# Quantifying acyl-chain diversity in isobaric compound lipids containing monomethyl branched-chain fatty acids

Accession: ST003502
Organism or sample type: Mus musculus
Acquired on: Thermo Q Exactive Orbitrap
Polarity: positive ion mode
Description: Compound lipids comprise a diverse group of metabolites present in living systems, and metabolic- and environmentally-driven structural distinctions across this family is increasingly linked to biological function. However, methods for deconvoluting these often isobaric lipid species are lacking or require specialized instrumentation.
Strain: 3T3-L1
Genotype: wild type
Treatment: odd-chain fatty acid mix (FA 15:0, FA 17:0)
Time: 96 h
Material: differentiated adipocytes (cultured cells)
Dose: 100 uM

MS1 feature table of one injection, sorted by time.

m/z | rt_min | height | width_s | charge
543.061 | 2.86 | 7.0e5 | 7 | -
485.355 | 2.86 | 6.5e5 | 10 | -
523.714 | 2.86 | 6.4e5 | 9 | 3
596.431 | 2.86 | 6.0e5 | 9 | 3
885.631 | 2.86 | 6.0e5 | 7 | 2
447.292 | 2.86 | 5.7e5 | 13 | -
664.477 | 2.86 | 5.0e5 | 9 | 3
713.175 | 2.86 | 4.5e5 | 5 | -
958.678 | 2.86 | 3.8e5 | 5 | 2
373.219 | 2.88 | 3.5e6 | 16 | 1
754.541 | 2.88 | 2.1e6 | 7 | 2
318.300 | 2.88 | 2.0e6 | 16 | -
703.507 | 2.88 | 1.9e6 | 9 | 2
623.452 | 2.88 | 1.8e6 | 10 | 2
543.397 | 2.88 | 1.6e6 | 9 | 1
486.363 | 2.88 | 9.4e5 | 15 | -
228.196 | 2.88 | 9.3e5 | 14 | -
521.384 | 2.88 | 5.9e5 | 13 | -
440.321 | 2.88 | 4.5e5 | 12 | -
514.357 | 2.88 | 3.7e5 | 8 | -
936.664 | 2.88 | 3.5e5 | 6 | 2
834.596 | 2.89 | 9.1e5 | 8 | 2
732.523 | 2.89 | 8.2e5 | 8 | -
572.920 | 2.89 | 6.2e5 | 9 | -
433.276 | 2.89 | 6.0e5 | 13 | -
401.250 | 2.89 | 4.4e5 | 11 | -
259.124 | 2.89 | 3.9e5 | 9 | -
294.112 | 2.89 | 3.6e5 | 8 | -
732.551 | 2.90 | 3.4e6 | 3 | 1
848.769 | 2.90 | 3.4e6 | 6 | 1
616.463 | 2.90 | 3.0e6 | 14 | 1
850.784 | 2.90 | 2.2e6 | 6 | -
652.473 | 2.90 | 1.8e6 | 9 | 2
823.757 | 2.90 | 1.8e6 | 7 | -
733.030 | 2.90 | 1.5e6 | 7 | -
601.439 | 2.90 | 1.5e6 | 10 | 2
274.274 | 2.90 | 1.3e6 | 16 | -
783.563 | 2.90 | 1.3e6 | 9 | 2
398.311 | 2.90 | 8.5e5 | 14 | -
304.299 | 2.90 | 6.4e5 | 10 | -
